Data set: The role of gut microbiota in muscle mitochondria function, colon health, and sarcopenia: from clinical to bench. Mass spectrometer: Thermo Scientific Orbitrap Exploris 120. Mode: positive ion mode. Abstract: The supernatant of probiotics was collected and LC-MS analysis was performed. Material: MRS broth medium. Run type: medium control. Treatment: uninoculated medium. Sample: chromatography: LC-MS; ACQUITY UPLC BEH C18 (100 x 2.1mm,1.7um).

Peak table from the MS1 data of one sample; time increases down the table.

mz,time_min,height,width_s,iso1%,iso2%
1060.8,0.27,2.3e6,3,-,-
1132.8,0.28,7.4e6,3,-,-
618.4,0.28,5.8e6,5,-,-
592.4,0.28,4.4e6,3,-,-
605.9,0.28,4.2e6,5,-,-
1089.8,0.28,3.8e6,13,-,-
1104.8,0.28,2.5e6,2,-,-
1148.8,0.28,2.0e6,2,63,-
932.7,0.28,1.5e6,3,-,-
614.5,0.30,7.6e6,3,-,-
636.9,0.30,6.4e6,5,-,-
658.0,0.30,5.7e6,3,-,-
1005.8,0.30,5.3e6,5,-,-
1176.9,0.30,4.0e6,3,70,-
1064.8,0.30,4.0e6,2,-,-
1134.8,0.30,3.7e6,7,-,-
1020.8,0.30,3.2e6,3,67,-
226.2,0.30,2.0e6,2,-,-
610.4,0.31,7.0e6,4,25,-
679.9,0.31,5.7e6,5,-,-
309.3,0.31,4.4e6,4,-,-
540.4,0.32,7.9e6,3,-,-
724.5,0.32,6.6e6,5,-,-
518.4,0.32,6.3e6,3,-,-
654.5,0.32,6.0e6,4,-,-
974.7,0.32,5.8e6,5,-,-
714.5,0.32,5.7e6,5,-,-
754.5,0.32,5.0e6,5,-,-
626.5,0.32,4.7e6,5,-,-
700.9,0.32,4.4e6,3,-,-
758.5,0.32,3.6e6,4,-,-
504.4,0.32,3.0e6,4,-,-
77.1,0.32,2.7e6,5,-,-
900.6,0.33,8.5e6,4,-,-
1044.7,0.33,8.4e6,3,-,-
1088.8,0.33,8.1e6,5,-,-
835.1,0.33,8.1e6,3,53,-
800.6,0.33,7.8e6,2,-,-
723.9,0.33,7.8e6,4,-,-
562.4,0.33,7.8e6,5,-,-
886.6,0.33,7.7e6,4,-,-
856.6,0.33,7.5e6,4,-,-
1090.7,0.33,7.1e6,3,63,-
922.6,0.33,6.9e6,5,-,-
902.1,0.33,6.9e6,3,-,-
847.5,0.33,6.8e6,3,-,-
583.4,0.33,6.6e6,3,-,-
888.6,0.33,6.5e6,3,-,-
584.4,0.33,6.4e6,3,56,-
756.5,0.33,6.1e6,3,-,-
930.6,0.33,6.1e6,5,-,-
834.5,0.33,5.9e6,3,-,-
539.4,0.33,5.8e6,3,-,-
844.6,0.33,5.6e6,4,38,-
813.0,0.33,5.6e6,4,-,-
791.0,0.33,5.4e6,3,-,-
840.6,0.33,5.3e6,3,72,-
768.5,0.33,5.1e6,5,-,-
755.5,0.33,4.8e6,4,-,-
796.5,0.33,4.6e6,6,-,-
596.4,0.33,4.3e6,4,-,-
928.6,0.33,4.2e6,3,-,-
884.6,0.33,4.2e6,3,-,-
946.7,0.33,4.1e6,5,-,-
842.6,0.33,4.0e6,5,84,-
759.2,0.33,3.9e6,5,-,-
606.9,0.33,3.9e6,5,-,-
902.6,0.33,3.7e6,5,-,-
699.9,0.33,3.5e6,3,-,-
583.9,0.33,3.5e6,3,-,-
888.1,0.33,3.4e6,4,-,-
880.6,0.33,3.3e6,5,-,-
744.9,0.33,3.1e6,3,-,-
797.0,0.33,2.8e6,5,-,-
495.3,0.33,2.8e6,3,-,-
860.6,0.33,2.7e6,5,-,-
1135.8,0.33,2.5e6,5,-,-
791.9,0.34,8.2e6,3,-,-
792.0,0.34,7.9e6,3,-,-
878.6,0.34,7.8e6,5,-,-
835.5,0.34,7.8e6,3,-,-
935.6,0.34,7.7e6,5,-,-
960.2,0.34,7.6e6,3,-,-
724.9,0.34,7.3e6,4,-,-
857.6,0.34,7.1e6,3,-,-
848.1,0.34,6.9e6,3,-,-
812.5,0.34,6.8e6,3,-,-
792.5,0.34,6.7e6,3,-,-
924.1,0.34,6.7e6,3,-,-
946.2,0.34,6.2e6,3,-,-
1091.2,0.34,6.2e6,3,-,-
880.1,0.34,5.3e6,3,-,-
571.7,0.34,5.3e6,3,-,-
651.0,0.34,5.1e6,3,-,-
1026.7,0.34,4.9e6,2,-,-
710.2,0.34,4.8e6,3,-,-
748.0,0.34,4.6e6,3,-,-
700.5,0.34,4.5e6,4,-,-
744.5,0.34,4.4e6,4,-,-
753.2,0.34,4.3e6,2,-,-
924.6,0.34,3.7e6,5,-,-
858.1,0.34,3.7e6,3,-,-
635.8,0.34,3.7e6,5,-,-
754.2,0.34,3.7e6,5,-,-
952.6,0.34,3.5e6,4,-,-
747.0,0.34,3.4e6,3,-,-
835.9,0.34,3.2e6,4,-,-
91.9,0.34,2.4e6,3,-,-
82.0,0.34,1.5e6,5,-,-
790.5,0.35,8.2e6,5,77,-
587.0,0.35,6.5e6,3,-,-
665.1,0.35,3.7e6,3,-,-
997.2,0.35,3.3e6,6,-,-
1062.7,0.36,2.7e6,23,-,-
421.8,0.37,8.4e6,5,-,-
465.8,0.37,7.4e6,3,-,-
1041.2,0.37,3.1e6,4,-,-
1107.3,0.37,2.8e6,4,-,-
1076.3,0.37,2.5e6,4,-,-
1098.3,0.37,2.1e6,3,-,-
1006.2,0.37,2.0e6,3,-,-
399.7,0.38,8.4e6,5,-,-
377.2,0.38,8.4e6,5,-,-
379.2,0.38,6.9e6,5,-,-
401.3,0.38,6.9e6,5,-,-
1028.2,0.38,3.1e6,5,-,-
1054.2,0.38,2.9e6,3,-,-
1027.7,0.38,2.6e6,6,-,-
390.7,0.38,2.6e6,3,-,-
379.7,0.38,2.5e6,4,-,-
368.7,0.38,2.4e6,3,-,-
1031.7,0.38,2.3e6,3,-,-
984.2,0.38,2.3e6,4,-,-
1032.2,0.38,2.1e6,4,-,-
1050.3,0.38,2.1e6,5,-,-
984.7,0.38,2.0e6,4,-,-
1075.8,0.38,1.9e6,4,-,-
1045.2,0.38,1.8e6,3,-,-
370.7,0.38,1.7e6,3,-,-
401.8,0.40,2.8e6,5,-,-
357.2,0.40,2.4e6,4,-,-
1009.7,0.40,1.6e6,4,-,-
473.3,0.40,1.3e6,3,-,-
300.2,0.41,1.5e6,3,-,-
1033.2,0.42,8.2e6,9,-,-
1055.2,0.42,8.0e6,9,-,-
487.8,0.42,6.6e6,8,-,-
802.6,0.42,4.9e6,6,-,-
171.1,0.42,3.9e6,3,-,-
488.3,0.42,2.8e6,5,-,-
183.1,0.42,2.6e6,3,-,-
1112.8,0.43,8.7e6,11,-,-
1098.8,0.43,8.6e6,3,69,-
1054.7,0.43,8.0e6,8,-,-
844.6,0.43,7.8e6,2,-,-
1076.8,0.43,7.8e6,5,-,-
1063.8,0.43,7.4e6,3,-,-
1090.3,0.43,6.7e6,3,-,-
846.6,0.43,6.4e6,5,65,-
1041.7,0.43,6.3e6,9,48,-
1121.3,0.43,6.1e6,6,-,-
818.6,0.43,6.0e6,8,-,-
800.6,0.43,5.6e6,2,-,-
1108.3,0.43,5.2e6,3,-,-
1112.3,0.43,5.1e6,6,-,-
1068.3,0.43,5.0e6,7,-,-
1042.2,0.43,4.5e6,7,-,-
1120.8,0.43,4.5e6,6,93,-
928.6,0.43,4.4e6,3,-,-
165.1,0.43,4.3e6,2,-,-
1086.3,0.43,4.3e6,3,-,-
1143.3,0.43,4.3e6,7,-,-
972.7,0.43,4.2e6,3,-,-
1111.8,0.43,4.1e6,3,-,-
1085.8,0.43,4.1e6,7,-,-
1020.7,0.43,4.0e6,7,-,-
1142.8,0.43,3.8e6,7,79,-
1106.8,0.43,3.7e6,6,88,-
1156.3,0.43,3.5e6,5,-,-
1064.3,0.43,3.5e6,4,42,-
1133.8,0.43,3.5e6,2,-,-
1134.3,0.43,3.4e6,5,-,-
1114.3,0.43,3.2e6,3,-,-
1085.3,0.43,3.0e6,8,-,-
1072.3,0.43,2.9e6,2,-,-
1129.8,0.43,2.8e6,2,-,-
1071.8,0.43,2.6e6,5,-,-
791.6,0.44,8.4e6,6,-,-
880.1,0.44,7.7e6,3,-,-
834.6,0.44,6.8e6,4,-,-
857.0,0.44,5.9e6,6,-,-
835.1,0.44,5.7e6,3,-,-
773.9,0.44,3.5e6,13,-,-
1165.3,0.44,2.4e6,5,-,-
793.6,0.44,2.3e6,5,-,-
879.1,0.45,8.5e6,5,-,-
659.8,0.45,8.4e6,5,-,-
888.1,0.45,8.2e6,3,-,-
930.6,0.45,7.9e6,4,-,-
548.4,0.45,7.3e6,3,-,-
797.6,0.45,6.8e6,5,-,-
909.1,0.45,6.6e6,4,-,-
562.9,0.45,6.4e6,3,-,-
841.6,0.45,5.7e6,6,-,-
782.9,0.45,5.2e6,10,-,-
820.6,0.45,5.0e6,6,-,-
995.7,0.45,4.8e6,4,89,-
797.2,0.45,4.8e6,5,-,-
951.7,0.45,4.8e6,3,-,-
929.6,0.45,4.8e6,2,-,-
788.6,0.45,4.8e6,5,36,-
803.2,0.45,4.7e6,6,-,-
843.6,0.45,4.7e6,3,-,-
864.6,0.45,4.7e6,3,-,-
794.2,0.45,3.8e6,3,-,-
811.6,0.45,3.5e6,3,-,-
866.6,0.45,3.3e6,9,-,-
822.6,0.45,3.1e6,13,-,-
833.3,0.45,1.9e6,10,-,-
1023.7,0.46,8.4e6,3,-,-
974.7,0.46,8.3e6,3,-,-
1024.2,0.46,7.8e6,7,-,-
976.2,0.46,7.5e6,5,-,-
997.7,0.46,7.3e6,7,61,-
998.2,0.46,6.8e6,5,-,-
660.5,0.46,6.7e6,2,-,-
975.2,0.46,6.5e6,4,-,-
908.6,0.46,6.4e6,4,-,-
841.9,0.46,5.9e6,8,-,-
811.9,0.46,5.8e6,5,-,-
953.2,0.46,5.7e6,4,-,-
688.8,0.46,5.4e6,3,-,-
570.4,0.46,4.4e6,3,-,-
1018.7,0.46,4.3e6,15,-,-
885.6,0.46,3.9e6,5,-,-
817.6,0.46,3.6e6,5,-,-
803.9,0.46,3.6e6,7,-,-
1122.3,0.46,3.0e6,11,-,-
831.9,0.46,2.5e6,7,-,-
1086.8,0.46,2.4e6,6,-,-
1144.3,0.46,2.3e6,11,-,-
1018.2,0.46,2.0e6,6,-,-
862.3,0.46,1.8e6,5,-,-
680.5,0.47,8.7e6,3,-,-
1034.2,0.47,8.4e6,5,-,-
700.8,0.47,8.1e6,3,-,-
812.2,0.47,7.2e6,5,-,-
680.1,0.47,6.9e6,3,-,-
1046.2,0.47,6.8e6,7,-,-
797.9,0.47,6.7e6,11,-,-
681.1,0.47,6.2e6,2,-,-
826.9,0.47,6.2e6,6,-,-
680.8,0.47,6.1e6,3,-,-
1056.2,0.47,5.7e6,7,-,-
1019.7,0.47,5.4e6,13,-,-
841.3,0.47,5.4e6,4,-,-
820.9,0.47,5.3e6,6,-,-
798.2,0.47,5.2e6,11,-,-
688.5,0.47,5.2e6,3,-,-
788.9,0.47,4.5e6,5,-,-
713.8,0.47,4.3e6,2,-,-
817.9,0.47,4.1e6,5,-,-
803.6,0.47,4.1e6,7,-,-
832.9,0.47,4.0e6,5,-,-
671.1,0.47,3.9e6,3,-,-
871.3,0.47,3.7e6,6,-,-
962.2,0.47,3.6e6,5,-,-
774.2,0.47,3.6e6,11,-,-
1040.7,0.47,3.4e6,13,-,-
700.1,0.47,3.2e6,5,-,-
1017.7,0.47,2.9e6,4,-,-
832.6,0.47,2.6e6,5,-,-
728.5,0.47,2.6e6,7,-,-
547.4,0.47,2.4e6,5,-,-
569.9,0.47,2.3e6,4,-,-
591.9,0.47,1.7e6,4,-,-
717.8,0.48,8.2e6,4,-,-
747.2,0.48,7.8e6,5,-,-
729.5,0.48,7.3e6,4,-,-
715.2,0.48,7.2e6,4,-,-
700.5,0.48,6.8e6,3,-,-
827.2,0.48,5.9e6,5,-,-
606.9,0.48,5.3e6,5,-,-
1019.2,0.48,5.3e6,5,77,-
685.8,0.48,5.2e6,3,-,-
805.9,0.48,4.9e6,11,-,-
729.8,0.48,4.8e6,7,-,-
701.2,0.48,4.8e6,3,-,-
818.2,0.48,4.5e6,5,-,-
835.3,0.48,4.3e6,5,-,-
1056.7,0.48,4.3e6,6,-,-
714.8,0.48,4.2e6,4,-,-
714.5,0.48,3.8e6,5,-,-
850.3,0.48,3.7e6,7,-,-
591.4,0.48,3.7e6,4,60,-
855.9,0.48,3.1e6,7,-,-
789.2,0.48,2.8e6,7,-,-
569.4,0.48,2.8e6,5,-,-
1166.3,0.48,1.8e6,7,-,-
401.8,0.49,3.5e6,7,-,-
377.7,0.49,2.9e6,4,-,-
390.7,0.49,2.5e6,5,-,-
706.1,0.51,3.5e6,3,-,-
89.1,0.51,3.5e6,2,-,-
758.5,0.51,2.8e6,7,-,-
753.2,0.52,8.6e6,5,-,-
151.1,0.52,8.3e6,3,-,-
754.5,0.52,7.7e6,5,-,-
768.2,0.52,7.3e6,5,-,-
628.9,0.52,7.3e6,5,-,-
762.2,0.52,7.1e6,7,-,-
866.0,0.52,6.7e6,11,-,-
767.9,0.52,6.4e6,6,-,-
744.5,0.52,6.3e6,5,30,-
842.3,0.52,6.1e6,8,-,-
812.9,0.52,4.9e6,9,-,-
1156.8,0.52,4.7e6,11,-,-
730.5,0.52,4.4e6,13,-,-
743.8,0.52,3.9e6,7,-,-
759.2,0.52,3.8e6,6,-,-
744.2,0.52,3.8e6,7,-,-
1179.3,0.52,3.1e6,9,-,-
743.5,0.52,3.0e6,5,-,-
133.1,0.52,2.6e6,3,-,-
720.8,0.52,2.6e6,6,-,-
1064.2,0.52,2.5e6,5,-,-
757.9,0.52,2.5e6,5,-,-
1085.7,0.52,2.2e6,5,-,-
615.4,0.52,2.2e6,4,-,-
842.9,0.52,2.2e6,6,-,-
177.1,0.52,1.3e6,3,-,-
1113.3,0.53,7.8e6,12,35,-
730.2,0.53,7.2e6,5,-,-
1135.3,0.53,5.8e6,13,57,-
744.8,0.53,5.2e6,5,-,-
745.2,0.53,4.6e6,4,-,-
783.9,0.53,2.6e6,9,-,-
773.2,0.53,2.1e6,7,-,-
735.5,0.53,2.1e6,3,-,-
721.2,0.53,2.0e6,4,-,-
379.7,0.53,1.9e6,5,-,-
886.3,0.53,1.9e6,6,-,-
412.7,0.53,1.5e6,3,-,-
865.6,0.54,7.9e6,10,-,-
768.9,0.54,7.6e6,5,-,-
880.3,0.54,6.7e6,9,32,-
1113.8,0.54,5.8e6,12,-,-
125.1,0.54,5.6e6,3,-,-
776.9,0.54,5.3e6,6,-,-
1157.3,0.54,4.8e6,11,66,-
729.2,0.54,3.8e6,7,-,-
895.6,0.54,3.6e6,7,-,-
261.1,0.54,3.5e6,3,-,-
1178.8,0.54,3.3e6,7,-,-
758.9,0.54,3.2e6,7,-,-
131.1,0.54,2.5e6,3,-,-
86.1,0.54,2.2e6,4,-,-
637.9,0.54,2.2e6,3,-,-
635.4,0.54,2.1e6,3,-,-
848.5,0.54,1.6e6,5,-,-
614.4,0.54,1.5e6,5,-,-
615.9,0.54,1.5e6,5,-,-
660.4,0.54,1.2e6,4,-,-
865.3,0.55,7.6e6,7,-,-
305.2,0.55,7.6e6,3,-,-
328.2,0.55,6.7e6,3,-,-
1134.8,0.55,5.4e6,12,97,-
783.2,0.55,5.4e6,4,36,-
769.2,0.55,4.8e6,5,-,-
895.3,0.55,3.9e6,7,-,-
1157.8,0.55,3.9e6,13,-,-
881.0,0.55,3.4e6,7,-,-
637.4,0.55,3.2e6,3,-,-
671.9,0.55,3.1e6,5,-,-
1100.8,0.55,2.5e6,6,-,-
767.5,0.55,2.4e6,8,-,-
924.3,0.55,1.9e6,4,-,-
1122.8,0.55,1.8e6,7,-,-
764.5,0.55,1.6e6,6,-,-
772.9,0.55,1.6e6,4,-,-
636.9,0.55,1.5e6,5,-,-
74.7,0.55,1.5e6,5,-,-
384.2,0.56,5.0e6,5,-,-
671.5,0.56,4.2e6,8,-,-
658.4,0.56,3.9e6,7,-,-
778.9,0.56,2.8e6,9,-,-
636.4,0.56,2.8e6,6,-,-
323.2,0.56,2.7e6,3,-,-
688.5,0.56,2.7e6,5,-,-
155.1,0.56,2.6e6,5,-,-
658.9,0.56,2.6e6,7,-,-
750.2,0.56,2.6e6,5,-,-
750.5,0.56,1.7e6,4,-,-
630.4,0.56,1.6e6,4,-,-
372.3,0.57,7.7e6,3,-,-
367.2,0.57,5.9e6,3,-,-
349.2,0.57,4.7e6,3,-,-
659.4,0.57,4.1e6,5,-,-
910.0,0.57,3.2e6,6,-,-
1179.8,0.57,3.0e6,11,-,-
